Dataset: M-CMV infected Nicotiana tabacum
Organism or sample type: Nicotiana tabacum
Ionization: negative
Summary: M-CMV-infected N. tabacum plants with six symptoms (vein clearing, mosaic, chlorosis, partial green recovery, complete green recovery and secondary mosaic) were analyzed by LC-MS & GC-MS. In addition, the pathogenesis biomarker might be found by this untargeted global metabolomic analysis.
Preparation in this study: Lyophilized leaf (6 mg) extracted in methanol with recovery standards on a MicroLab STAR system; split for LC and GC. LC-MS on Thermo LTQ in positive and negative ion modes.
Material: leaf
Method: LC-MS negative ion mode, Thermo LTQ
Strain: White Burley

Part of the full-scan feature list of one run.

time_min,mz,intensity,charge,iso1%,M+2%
3.47,836.6,2.8e3,-,-,-
3.47,452.5,2.6e3,-,-,-
3.47,493.1,2.5e3,-,-,-
3.47,369.1,2.1e3,-,-,-
3.47,521.0,1.9e3,-,-,-
3.47,495.1,1.8e3,-,-,-
3.47,402.3,1.6e3,-,-,-
3.47,331.1,1.3e3,-,-,-
3.47,576.3,1.0e3,-,-,-
3.47,453.2,5.3e3,-,-,-
3.47,385.2,4.6e3,-,-,-
3.47,249.2,3.2e3,-,-,-
3.47,539.1,3.0e3,1,52,-
3.47,775.5,2.9e3,-,-,-
3.47,955.2,2.7e3,-,-,-
3.47,954.3,2.4e3,-,-,-
3.47,910.3,2.2e3,-,-,-
3.47,538.3,1.8e3,-,-,-
3.47,840.6,1.8e3,-,-,-
3.47,317.4,1.5e3,-,-,-
3.47,560.7,1.4e3,-,-,-
3.47,825.3,1.3e3,-,-,-
3.47,867.0,9.5e2,-,-,-
3.47,426.3,9.4e2,-,-,-
3.47,404.3,8.8e2,-,-,-
3.48,447.3,3.4e3,1,23,-
3.48,417.2,2.8e3,1,34,-
3.48,387.3,2.5e3,-,-,-
3.48,399.3,1.7e3,-,-,-
3.48,252.1,1.6e3,-,-,-
3.48,804.3,1.3e3,1,71,-
3.49,142.1,6.2e3,-,-,-
3.49,501.9,4.2e3,-,-,-
3.49,500.8,2.5e3,-,-,-
3.49,419.3,2.3e3,1,38,-
3.49,463.3,2.0e3,-,-,-
3.49,353.2,1.6e3,-,-,-
3.49,433.3,1.4e3,-,-,-
3.49,607.3,1.1e3,-,-,-
3.49,514.5,1.0e3,-,-,-
3.50,519.0,6.4e3,1,28,-
3.50,222.5,2.6e3,-,-,-
3.50,429.3,2.1e3,-,-,-
3.50,577.5,2.1e3,-,-,-
3.50,141.0,1.8e3,-,-,-
3.50,425.2,1.4e3,-,-,-
3.50,381.3,1.4e3,1,38,-
3.50,608.4,1.1e3,1,50,-
3.50,393.2,1.0e3,-,-,-
3.50,674.4,9.5e2,-,-,-
3.51,239.1,4.8e3,-,-,-
3.51,415.3,2.5e3,-,-,-
3.51,525.3,2.4e3,-,-,-
3.51,517.3,2.3e3,-,-,-
3.51,709.4,1.5e3,-,-,-
3.51,473.1,1.3e3,-,-,-
3.51,515.5,1.1e3,-,-,-
3.51,643.1,1.0e3,-,-,-
3.51,459.3,1.3e3,-,-,-
3.51,777.3,1.2e3,-,-,-
3.52,684.4,6.3e3,1,45,-
3.52,549.3,5.8e3,1,33,15
3.52,307.2,3.3e3,1,27,-
3.52,505.4,2.0e3,1,44,-
3.52,236.4,1.6e3,-,-,-
3.52,578.7,1.3e3,-,-,-
3.52,669.4,9.3e2,-,-,-
3.52,587.1,8.9e2,-,-,-
3.54,457.0,6.4e3,-,-,-
3.54,442.3,3.2e3,1,27,-
3.54,486.4,3.2e3,1,44,-
3.54,456.4,1.9e3,-,-,-
3.54,646.3,1.7e3,-,-,-
3.55,591.3,2.9e3,1,39,18
3.55,819.3,2.6e3,-,-,-
3.55,154.1,2.5e3,-,-,-
3.55,557.3,1.3e3,-,-,-
3.55,160.2,1.3e3,-,-,-
3.55,405.2,1.1e3,-,-,-
3.55,345.3,1.1e3,-,-,-
3.55,321.2,8.8e2,-,-,-
3.55,195.0,2.0e3,-,-,-
3.55,530.3,9.8e2,-,-,-
3.55,355.2,9.7e2,-,-,-
3.57,411.0,4.6e3,-,-,-
3.57,369.1,4.2e3,1,28,-
3.57,503.2,1.1e3,-,-,-
3.57,418.5,1.1e3,-,-,-
3.57,688.5,9.4e2,-,-,-
3.58,341.2,3.5e3,-,-,-
3.58,821.3,2.8e3,1,52,-
3.58,132.1,2.7e3,-,-,-
3.58,531.2,2.5e3,-,-,-
3.58,435.3,1.8e3,-,-,-
3.58,696.3,1.8e3,1,44,-
3.58,538.9,1.7e3,-,-,-
3.58,731.2,1.5e3,1,58,-
3.58,573.4,1.3e3,1,59,-
3.58,509.4,1.3e3,-,-,-
3.59,169.1,7.4e3,-,-,-
